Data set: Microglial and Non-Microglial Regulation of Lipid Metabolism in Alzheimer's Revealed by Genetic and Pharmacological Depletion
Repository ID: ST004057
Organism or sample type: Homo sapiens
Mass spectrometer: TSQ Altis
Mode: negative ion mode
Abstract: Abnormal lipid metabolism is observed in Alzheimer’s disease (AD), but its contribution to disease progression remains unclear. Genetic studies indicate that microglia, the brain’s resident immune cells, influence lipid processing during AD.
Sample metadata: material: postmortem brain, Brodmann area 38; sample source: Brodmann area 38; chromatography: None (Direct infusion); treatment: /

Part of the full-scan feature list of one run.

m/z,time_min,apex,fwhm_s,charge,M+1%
661.2,0.13,5.1e4,10,-,-
637.3,0.13,4.9e4,10,-,-
818.6,0.15,9.9e4,30,-,-
659.0,0.15,7.8e4,5,-,-
808.2,0.15,7.7e4,17,-,-
703.0,0.15,5.8e4,12,-,-
878.9,0.15,5.5e4,12,-,-
729.3,0.16,1.1e5,10,-,-
797.8,0.16,9.1e4,7,-,-
849.4,0.16,7.9e4,12,-,-
643.1,0.16,7.8e4,10,-,-
783.3,0.16,7.2e4,25,-,-
907.8,0.16,6.7e4,8,-,-
981.7,0.16,5.6e4,10,-,-
970.2,0.16,5.0e4,8,-,-
662.4,0.16,4.7e4,18,-,-
744.4,0.17,1.8e5,8,-,-
841.9,0.17,7.9e4,10,-,-
860.6,0.17,7.9e4,7,-,-
815.6,0.17,7.6e4,38,-,-
631.6,0.17,6.0e4,5,-,-
961.3,0.17,4.9e4,9,-,-
759.4,0.19,1.2e5,11,-,-
693.4,0.19,1.2e5,20,-,-
929.5,0.19,8.5e4,6,-,-
706.2,0.19,8.3e4,14,-,-
697.1,0.19,7.2e4,20,-,-
723.4,0.19,7.2e4,6,-,-
710.2,0.19,7.1e4,10,-,-
613.4,0.19,6.7e4,10,-,-
741.5,0.20,8.4e4,13,-,-
730.1,0.20,7.8e4,10,-,-
806.8,0.20,7.5e4,6,-,-
674.2,0.20,7.5e4,9,-,-
846.5,0.20,7.4e4,17,-,-
802.9,0.20,6.9e4,30,-,-
699.2,0.20,5.8e4,6,-,-
669.7,0.20,5.7e4,5,-,-
683.4,0.20,5.6e4,4,-,-
937.9,0.20,5.4e4,10,-,-
971.2,0.20,4.8e4,12,-,-
633.4,0.20,4.7e4,6,-,-
639.9,0.20,4.4e4,5,-,-
771.1,0.21,1.4e5,10,-,-
781.6,0.21,9.6e4,6,-,-
986.5,0.21,7.9e4,6,-,-
801.7,0.21,7.2e4,26,-,-
900.8,0.21,6.5e4,14,-,-
967.3,0.21,6.4e4,7,-,-
667.5,0.21,6.3e4,12,-,-
697.9,0.21,6.3e4,14,-,-
652.1,0.21,5.8e4,8,-,-
638.4,0.21,5.3e4,10,-,-
609.4,0.21,5.2e4,7,-,-
918.2,0.21,5.0e4,14,-,-
923.0,0.21,4.9e4,14,-,-
796.8,0.23,1.6e5,6,-,-
621.3,0.23,7.9e4,10,-,-
631.2,0.23,7.5e4,6,-,-
711.3,0.23,7.2e4,8,-,-
718.1,0.23,7.2e4,8,-,-
892.5,0.23,6.3e4,9,-,-
633.1,0.23,5.8e4,14,-,-
883.0,0.23,5.5e4,10,-,-
745.7,0.24,1.4e5,12,-,-
768.4,0.24,9.5e4,5,-,-
665.7,0.24,8.1e4,2,-,-
756.1,0.24,8.1e4,16,-,-
884.1,0.24,7.6e4,24,-,-
858.5,0.24,7.5e4,8,1,80
928.9,0.24,7.2e4,14,-,-
979.1,0.24,6.1e4,23,-,-
682.3,0.24,5.3e4,26,-,-
759.6,0.25,1.0e5,6,-,-
736.4,0.25,8.7e4,14,-,-
737.1,0.25,7.6e4,10,-,-
721.9,0.25,7.4e4,8,-,-
821.2,0.25,7.4e4,21,-,-
712.0,0.25,7.4e4,14,-,-
613.0,0.25,7.3e4,6,-,-
867.6,0.25,7.2e4,10,-,-
914.5,0.25,7.1e4,11,-,-
864.3,0.25,7.1e4,23,-,-
892.7,0.25,7.0e4,28,-,-
854.2,0.25,6.9e4,9,-,-
924.3,0.25,6.8e4,6,-,-
876.8,0.25,6.6e4,13,-,-
625.4,0.25,6.3e4,14,-,-
910.7,0.25,6.1e4,6,-,-
782.0,0.25,6.1e4,5,-,-
907.0,0.25,5.5e4,6,-,-
930.3,0.25,3.7e4,11,-,-
722.5,0.27,9.7e4,22,-,-
656.6,0.27,7.0e4,7,-,-
721.6,0.27,6.1e4,20,-,-
872.0,0.27,5.6e4,11,-,-
945.3,0.27,5.4e4,19,-,-
684.5,0.28,1.3e5,35,-,-
756.6,0.28,1.2e5,21,-,-
809.8,0.28,7.4e4,26,-,-
805.2,0.28,6.9e4,18,-,-
969.2,0.28,6.9e4,10,-,-
908.7,0.28,6.6e4,10,-,-
692.4,0.28,6.4e4,31,-,-
604.3,0.28,6.0e4,21,-,-
631.1,0.28,5.7e4,22,-,-
667.7,0.28,5.5e4,9,-,-
695.1,0.28,4.8e4,6,-,-
611.9,0.28,4.8e4,6,-,-
715.8,0.29,1.0e5,6,-,-
735.7,0.29,8.2e4,16,-,-
665.3,0.29,7.4e4,20,-,-
644.4,0.29,7.2e4,5,-,-
615.4,0.29,6.3e4,9,-,-
638.0,0.29,6.1e4,9,-,-
853.2,0.29,6.0e4,8,-,-
896.0,0.29,5.9e4,21,1,91
781.2,0.29,5.9e4,6,-,-
911.8,0.29,5.7e4,9,-,-
893.3,0.29,5.5e4,16,-,-
606.5,0.29,5.2e4,10,-,-
921.5,0.29,5.0e4,13,-,-
649.6,0.29,4.0e4,12,-,-
742.7,0.31,1.4e5,5,-,-
802.5,0.31,8.1e4,28,-,-
619.1,0.31,7.0e4,4,-,-
676.3,0.31,6.2e4,14,-,-
646.1,0.31,6.0e4,6,-,-
881.3,0.31,5.9e4,8,-,-
980.8,0.31,5.8e4,20,-,-
706.6,0.31,5.0e4,10,-,-
990.0,0.31,4.1e4,8,-,-
758.3,0.32,1.7e5,19,-,-
820.1,0.32,6.5e4,6,-,-
901.2,0.32,6.3e4,22,-,-
610.7,0.32,5.8e4,13,-,-
945.8,0.32,5.7e4,16,-,-
620.9,0.32,5.6e4,6,-,-
616.4,0.32,4.9e4,14,-,-
621.8,0.32,4.6e4,4,-,-
983.8,0.32,4.6e4,16,-,-
744.6,0.33,2.1e5,11,1,70
844.9,0.33,8.1e4,12,-,-
906.8,0.33,7.2e4,25,-,-
917.8,0.33,7.1e4,13,-,-
681.5,0.33,7.1e4,12,-,-
740.9,0.33,7.1e4,10,-,-
871.0,0.33,7.0e4,18,-,-
691.3,0.33,6.9e4,19,-,-
674.5,0.35,7.4e4,17,-,-
639.3,0.35,7.3e4,37,-,-
913.1,0.35,6.9e4,16,-,-
667.0,0.35,6.5e4,24,-,-
633.5,0.35,5.5e4,8,-,-
866.0,0.35,5.4e4,10,-,-
628.0,0.35,4.8e4,10,-,-
951.2,0.35,4.4e4,9,-,-
771.9,0.36,1.2e5,5,-,-
678.0,0.36,1.2e5,6,-,-
654.0,0.36,7.9e4,44,-,-
877.9,0.36,7.4e4,30,-,-
645.7,0.36,7.2e4,6,1,64
801.2,0.36,7.2e4,19,-,-
919.1,0.36,6.5e4,24,1,72
928.3,0.36,6.4e4,22,-,-
996.9,0.36,6.4e4,22,-,-
967.4,0.36,5.7e4,6,-,-
644.8,0.37,8.9e4,28,-,-
844.1,0.37,7.8e4,6,-,-
956.2,0.37,6.9e4,14,-,-
848.0,0.37,6.5e4,21,-,-
932.0,0.37,6.2e4,17,-,-
637.0,0.37,6.1e4,20,-,-
608.1,0.37,5.9e4,10,-,-
947.3,0.37,5.7e4,14,1,95
908.3,0.37,5.6e4,6,-,-
924.6,0.37,5.0e4,5,-,-
962.1,0.37,4.1e4,7,-,-
655.5,0.39,8.1e4,9,-,-
944.1,0.39,7.2e4,15,-,-
810.6,0.40,1.2e5,44,-,-
783.7,0.40,9.1e4,27,-,-
697.4,0.40,7.5e4,6,-,-
833.0,0.40,7.3e4,7,-,-
849.7,0.40,6.7e4,21,-,-
614.0,0.40,6.5e4,9,-,-
629.2,0.40,6.5e4,18,-,-
734.0,0.40,6.2e4,21,-,-
616.1,0.40,5.9e4,6,-,-
914.1,0.40,5.9e4,3,1,92
632.6,0.40,5.4e4,16,-,-
897.5,0.40,4.3e4,7,-,-
713.0,0.41,9.5e4,17,-,-
737.4,0.41,8.5e4,14,-,-
884.9,0.41,7.2e4,5,-,-
903.0,0.41,6.0e4,14,-,-
907.4,0.41,5.8e4,22,-,-
929.7,0.41,5.7e4,8,-,-
653.3,0.41,5.6e4,7,-,-
902.2,0.41,5.5e4,11,-,-
